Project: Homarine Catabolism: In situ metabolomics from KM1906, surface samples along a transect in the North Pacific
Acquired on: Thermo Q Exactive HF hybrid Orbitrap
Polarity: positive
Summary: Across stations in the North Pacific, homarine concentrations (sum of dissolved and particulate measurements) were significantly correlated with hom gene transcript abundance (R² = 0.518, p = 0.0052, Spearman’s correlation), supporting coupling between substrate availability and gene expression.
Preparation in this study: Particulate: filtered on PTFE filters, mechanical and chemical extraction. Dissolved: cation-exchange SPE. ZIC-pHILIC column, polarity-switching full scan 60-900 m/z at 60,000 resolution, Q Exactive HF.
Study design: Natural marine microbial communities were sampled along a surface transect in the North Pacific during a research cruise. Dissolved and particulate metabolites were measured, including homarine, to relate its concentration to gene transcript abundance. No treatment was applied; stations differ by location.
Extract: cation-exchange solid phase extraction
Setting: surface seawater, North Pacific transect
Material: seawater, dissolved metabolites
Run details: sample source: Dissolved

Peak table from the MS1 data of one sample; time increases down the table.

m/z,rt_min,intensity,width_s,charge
136.076,9.79,1.6e4,25,-
178.107,9.81,3.8e4,30,-
136.047,9.81,3.2e4,18,-
166.975,9.81,2.0e4,36,-
104.107,9.82,5.0e4,37,-
256.059,9.82,2.6e4,61,-
140.107,9.82,2.0e4,8,-
114.066,9.82,2.0e4,17,-
230.065,9.82,1.7e4,33,-
185.154,9.82,1.5e4,16,-
188.128,9.82,1.5e4,10,-
153.127,9.84,1.6e4,14,-
186.952,9.86,4.1e4,221,-
271.129,9.86,2.1e4,13,-
92.071,9.86,1.9e4,16,-
63.027,9.86,1.9e4,18,-
102.055,9.86,1.8e4,17,-
152.045,9.87,6.9e4,16,-
163.116,9.87,6.7e4,20,-
213.036,9.87,6.4e4,16,-
98.060,9.87,1.6e4,4,-
154.059,9.87,1.5e4,19,-
100.040,9.89,8.5e4,8,-
188.035,9.89,4.6e4,15,-
282.030,9.89,1.6e4,12,-
116.002,9.89,1.5e4,8,-
212.033,9.90,3.7e4,47,-
171.101,9.90,1.9e4,33,-
300.977,9.90,1.7e4,26,-
109.065,9.90,1.6e4,27,-
253.028,9.90,1.6e4,12,-
250.051,9.92,5.5e4,215,-
213.093,9.92,1.9e4,59,-
288.289,9.92,1.8e4,15,-
202.180,9.92,1.7e4,5,-
136.950,9.92,1.7e4,9,-
144.102,9.92,1.6e4,23,-
81.045,9.93,6.5e4,336,-
138.066,9.93,3.2e4,119,-
130.134,9.93,2.3e4,21,-
275.104,9.93,2.1e4,27,-
116.126,9.93,2.0e4,17,-
314.147,9.93,1.7e4,18,-
107.061,9.93,1.6e4,10,-
130.063,9.95,5.7e4,15,-
96.056,9.95,3.4e4,13,-
353.936,9.95,2.0e4,28,-
356.279,9.95,2.0e4,52,-
226.035,9.95,1.8e4,38,-
84.058,9.96,3.5e4,20,-
124.041,9.96,1.6e4,21,-
125.035,9.98,4.9e4,13,-
196.060,9.98,3.6e4,15,-
183.160,9.98,3.0e4,107,-
147.121,9.98,2.9e4,15,-
291.068,9.98,2.1e4,22,-
343.154,9.98,2.1e4,36,-
137.082,9.98,1.9e4,66,-
136.112,9.98,1.8e4,74,-
140.037,9.98,1.7e4,28,-
170.117,9.98,1.7e4,19,-
116.082,9.98,1.6e4,9,-
335.978,9.99,5.2e4,107,-
107.967,9.99,4.1e4,19,-
165.027,9.99,3.3e4,16,-
239.026,9.99,2.1e4,14,-
96.033,9.99,2.1e4,78,-
106.053,9.99,1.7e4,20,-
101.071,10.01,5.1e4,27,-
360.323,10.01,1.6e4,40,-
165.058,10.02,5.7e4,12,-
144.048,10.02,2.8e4,10,-
195.088,10.02,2.5e4,32,-
227.486,10.02,2.0e4,21,-
89.060,10.02,1.9e4,20,-
111.117,10.02,1.8e4,13,-
183.101,10.02,1.6e4,14,-
73.040,10.02,1.5e4,11,-
151.096,10.02,1.5e4,30,-
398.913,10.04,2.0e4,83,-
319.930,10.04,2.0e4,72,-
123.055,10.04,1.9e4,14,-
125.082,10.04,1.9e4,13,-
102.067,10.04,1.7e4,35,-
381.297,10.06,2.3e4,14,-
155.118,10.06,1.8e4,39,-
476.891,10.06,1.7e4,23,-
84.045,10.06,1.6e4,5,-
198.185,10.07,2.4e4,61,-
128.107,10.07,1.8e4,39,-
174.998,10.09,2.1e4,17,-
122.071,10.09,2.0e4,21,-
340.348,10.09,2.0e4,24,-
140.143,10.09,1.9e4,59,-
200.968,10.10,2.6e4,94,-
304.899,10.10,2.1e4,32,-
332.185,10.10,1.6e4,7,-
191.040,10.12,2.5e4,15,-
399.109,10.12,2.0e4,43,-
170.154,10.12,1.9e4,9,-
